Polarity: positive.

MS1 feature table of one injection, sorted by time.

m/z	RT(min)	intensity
274.968	0.05	3.5e3
255.010	0.07	4.2e3
279.092	0.08	7.0e3
218.974	0.09	4.6e3
241.983	0.09	3.4e3
220.169	0.10	4.5e3
184.001	0.11	4.9e3
126.994	0.12	3.8e3
279.092	0.15	6.1e3
241.979	0.15	3.6e3
129.979	0.17	3.7e3
218.977	0.18	4.2e3
236.999	0.19	4.4e3
232.927	0.20	6.4e3
307.907	0.21	3.6e3
271.916	0.22	3.9e3
218.977	0.23	4.3e3
279.096	0.23	5.9e3
220.023	0.24	6.2e3
232.930	0.24	6.1e3
184.002	0.24	5.3e3
145.001	0.24	4.1e3
232.927	0.25	6.7e3
231.910	0.25	4.6e3
255.010	0.25	3.6e3
259.143	0.26	1.2e4
303.109	0.26	6.2e3
185.023	0.26	6.1e3
257.125	0.26	4.2e3
261.140	0.26	4.1e3
305.149	0.26	1.6e4
322.140	0.26	5.2e3
299.115	0.26	4.3e3
267.143	0.27	1.8e4
293.119	0.27	1.0e4
289.491	0.29	4.7e3
369.682	0.30	1.6e4
319.160	0.30	7.4e3
207.104	0.30	7.0e3
215.224	0.30	6.0e3
307.145	0.30	4.6e3
169.045	0.30	1.9e4
126.998	0.30	8.6e3
246.794	0.30	7.8e3
274.968	0.30	7.5e3
145.007	0.30	6.8e3
168.025	0.30	6.8e3
206.620	0.30	5.8e3
275.987	0.30	5.3e3
186.035	0.30	4.2e3
178.121	0.31	2.4e4
199.611	0.31	2.2e4
301.039	0.31	1.9e4
244.165	0.31	1.9e4
255.942	0.31	1.7e4
146.029	0.31	1.6e4
262.010	0.31	1.5e4
261.011	0.31	1.4e4
245.234	0.31	1.3e4
186.635	0.31	1.3e4
216.950	0.31	1.1e4
323.093	0.31	9.8e3
171.100	0.31	9.6e3
300.074	0.31	8.0e3
168.565	0.31	7.4e3
200.974	0.31	6.9e3
341.102	0.31	6.8e3
256.954	0.31	5.5e3
73.531	0.31	5.5e3
197.618	0.31	5.4e3
282.064	0.31	4.4e3
195.994	0.31	4.1e3
226.988	0.31	4.1e3
210.594	0.31	4.0e3
95.059	0.31	2.4e4
109.075	0.31	2.1e4
204.134	0.31	2.0e4
372.262	0.31	1.4e4
126.102	0.31	1.3e4
222.153	0.31	9.1e3
261.157	0.31	6.3e3
398.216	0.31	3.6e3
218.151	0.32	1.2e4
432.201	0.32	1.1e4
262.143	0.32	4.9e3
185.115	0.32	4.0e3
420.972	0.32	2.0e4
169.094	0.32	1.8e4
321.033	0.32	1.5e4
337.011	0.32	1.1e4
503.240	0.32	9.1e3
487.267	0.32	6.4e3
422.967	0.32	4.0e3
336.845	0.33	1.6e4
479.004	0.33	1.6e4
189.159	0.33	1.6e4
459.101	0.33	1.4e4
440.871	0.33	1.3e4
291.014	0.33	1.2e4
630.955	0.33	1.2e4
361.002	0.33	1.2e4
209.048	0.33	1.1e4
556.948	0.33	9.5e3
424.898	0.33	8.0e3
322.866	0.33	7.8e3
188.175	0.33	6.9e3
178.058	0.33	6.4e3
375.138	0.33	6.3e3
508.862	0.33	6.1e3
608.957	0.33	5.9e3
372.884	0.33	5.1e3
471.134	0.33	4.2e3
598.843	0.33	2.6e4
682.805	0.33	2.5e4
226.952	0.33	2.3e4
766.765	0.33	2.1e4
698.777	0.33	2.1e4
326.889	0.33	2.0e4
750.793	0.33	1.9e4
158.963	0.33	1.9e4
124.922	0.33	1.8e4
594.913	0.33	1.6e4
106.949	0.33	1.5e4
666.830	0.33	1.4e4
412.850	0.33	1.4e4
834.754	0.33	1.4e4
371.034	0.33	1.4e4
200.041	0.33	1.3e4
514.879	0.33	1.2e4
818.781	0.33	1.2e4
464.865	0.33	1.1e4
646.930	0.33	1.1e4
582.868	0.33	9.7e3
548.826	0.33	8.3e3
526.924	0.33	7.7e3
430.917	0.33	7.3e3
632.790	0.33	6.9e3
580.940	0.33	6.9e3
367.964	0.33	6.8e3
351.992	0.33	6.0e3
376.974	0.33	5.9e3
662.901	0.33	5.5e3
355.058	0.33	4.0e3
171.149	0.33	3.5e3
231.988	0.34	2.2e4
387.009	0.34	1.9e4
197.100	0.34	9.0e3
179.090	0.34	6.5e3
213.074	0.34	1.5e4
196.877	0.34	1.5e4
212.851	0.34	9.0e3
180.904	0.35	1.1e4
203.931	0.35	7.8e3
164.928	0.35	5.3e3
276.001	0.35	4.2e3
158.092	0.35	2.6e4
169.985	0.35	2.4e4
110.071	0.35	2.1e4
185.959	0.35	1.7e4
369.025	0.35	1.1e4
353.053	0.35	1.1e4
137.071	0.35	1.0e4
169.058	0.35	9.7e3
151.046	0.35	7.8e3
333.182	0.35	7.1e3
152.031	0.35	6.9e3
238.046	0.35	6.3e3
346.212	0.35	6.2e3
399.148	0.35	6.1e3
189.134	0.35	5.9e3
449.237	0.35	5.5e3
157.108	0.35	4.3e3
443.299	0.35	3.5e3
291.131	0.36	2.4e4
298.994	0.36	1.8e4
331.199	0.36	1.4e4
304.162	0.36	9.0e3
467.974	0.36	8.7e3
305.003	0.36	8.6e3
301.186	0.36	8.3e3
305.919	0.36	7.2e3
290.965	0.36	5.9e3
336.951	0.36	5.6e3
483.951	0.36	5.0e3
375.198	0.36	4.1e3
391.190	0.36	3.8e3
420.017	0.36	3.7e3
159.076	0.36	2.4e4
126.021	0.36	2.1e4
84.044	0.36	2.0e4
315.203	0.36	1.6e4
511.100	0.36	1.6e4
320.975	0.36	1.2e4
235.021	0.36	8.6e3
102.054	0.36	8.0e3
417.248	0.36	6.9e3
360.028	0.36	4.9e3
192.025	0.36	4.6e3
324.050	0.37	7.4e3
265.023	0.37	6.8e3
